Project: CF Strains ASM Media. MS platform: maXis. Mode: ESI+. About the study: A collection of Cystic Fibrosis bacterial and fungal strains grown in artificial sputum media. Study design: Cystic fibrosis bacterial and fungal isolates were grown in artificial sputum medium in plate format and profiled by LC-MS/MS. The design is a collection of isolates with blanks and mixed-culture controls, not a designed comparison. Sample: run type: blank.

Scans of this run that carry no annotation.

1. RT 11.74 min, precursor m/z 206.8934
<pre>
83.0759 8
106.0701 11
107.0592 9
108.0590 11
123.0804 12
124.0877 9
124.1080 7
148.0826 13
149.0750 7
150.0664 100
150.0936 12
160.0987 10
163.1057 8
165.1098 7
166.0968 10
178.1121 6
</pre>

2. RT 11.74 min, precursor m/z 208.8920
<pre>
58.0503 20
65.9893 14
107.0612 13
107.8525 12
109.0656 11
124.0870 43
125.0910 8
142.8480 17
144.0670 6
147.1107 7
149.0823 12
150.0669 100
151.0701 27
153.0204 10
166.0944 12
166.1177 11
179.1350 14
207.1543 15
</pre>

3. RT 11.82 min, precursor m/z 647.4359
<pre>
95.1052 11
115.0752 11
123.1202 13
135.0046 11
206.1314 12
262.2525 10
264.2686 100
265.2711 10
282.2740 19
316.9958 10
351.1298 12
385.2355 10
414.0132 12
414.8306 10
425.2231 12
457.2742 10
630.6106 13
647.4370 17
</pre>

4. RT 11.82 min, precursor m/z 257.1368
<pre>
119.0713 9
128.0632 12
129.0549 10
132.0667 13
133.0577 17
133.0760 13
146.0628 30
147.0675 19
167.0774 14
171.0941 13
175.0621 100
175.0966 14
176.0696 14
181.0772 11
186.0560 12
188.0692 28
189.0870 13
198.0941 9
</pre>

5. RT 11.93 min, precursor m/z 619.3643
<pre>
112.9015 31
135.0063 31
189.0014 34
205.7711 34
232.0650 30
261.1137 32
264.2665 56
291.9360 38
297.0426 37
419.3351 31
472.8284 31
497.1313 36
504.9669 41
515.3157 38
519.0135 40
540.0010 59
617.3870 47
619.3650 100
</pre>

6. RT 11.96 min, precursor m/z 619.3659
<pre>
80.9481 19
87.0447 19
116.1074 23
125.9952 29
135.0899 19
167.1107 23
177.0155 24
177.1663 22
238.1156 26
250.2508 26
262.2561 19
264.2736 35
307.9929 24
310.3102 23
455.9966 22
540.0041 31
558.0146 24
619.3698 100
</pre>

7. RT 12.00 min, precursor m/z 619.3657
<pre>
151.0427 54
193.1128 37
204.0903 40
208.8977 49
219.0451 40
264.2683 81
270.0264 35
280.2675 43
281.1034 48
282.2811 65
295.2926 33
331.9590 34
396.9583 34
415.9774 40
477.9809 38
490.2920 54
539.9968 60
619.3682 100
</pre>

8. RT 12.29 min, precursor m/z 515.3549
<pre>
137.1306 15
188.0330 16
203.0348 10
208.8799 11
250.9366 10
250.9586 16
256.2719 12
283.2531 11
318.7957 10
336.7925 11
381.8051 15
426.8020 10
448.2935 11
465.3169 12
469.3161 17
512.5066 15
513.5010 11
515.3521 100
</pre>

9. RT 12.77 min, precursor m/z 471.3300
<pre>
103.0761 22
147.1230 13
178.9731 14
194.1169 13
199.9400 16
217.0784 16
222.9815 15
246.1801 11
256.9751 11
270.9746 14
337.2314 15
339.2348 10
343.0127 16
445.8151 12
449.0022 14
454.0414 14
468.4125 14
471.3317 100
</pre>

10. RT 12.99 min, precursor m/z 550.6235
<pre>
107.9681 11
109.1029 18
177.1133 13
184.8872 11
218.9181 11
256.2644 11
256.8917 10
264.2674 13
270.8660 14
282.2772 9
299.9903 10
343.1371 10
361.7916 11
404.1385 14
405.3662 11
503.3482 13
547.3099 9
550.6290 100
</pre>

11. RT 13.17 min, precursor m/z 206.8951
<pre>
83.0627 9
103.0559 14
107.0635 13
109.0824 13
121.0820 16
124.0849 10
131.0636 9
148.0856 24
149.1117 10
150.0674 100
162.1048 9
164.0849 10
165.0897 8
165.1127 14
166.1001 21
186.1276 13
191.1291 10
</pre>

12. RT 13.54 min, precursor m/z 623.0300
<pre>
125.9939 14
128.9555 15
269.9388 20
289.9458 15
331.9544 18
353.9507 14
373.9602 14
393.9716 32
413.9752 26
415.9748 24
455.9883 24
475.9933 26
477.9870 37
478.9953 15
540.0046 100
542.7297 18
558.0165 23
623.0316 86
</pre>
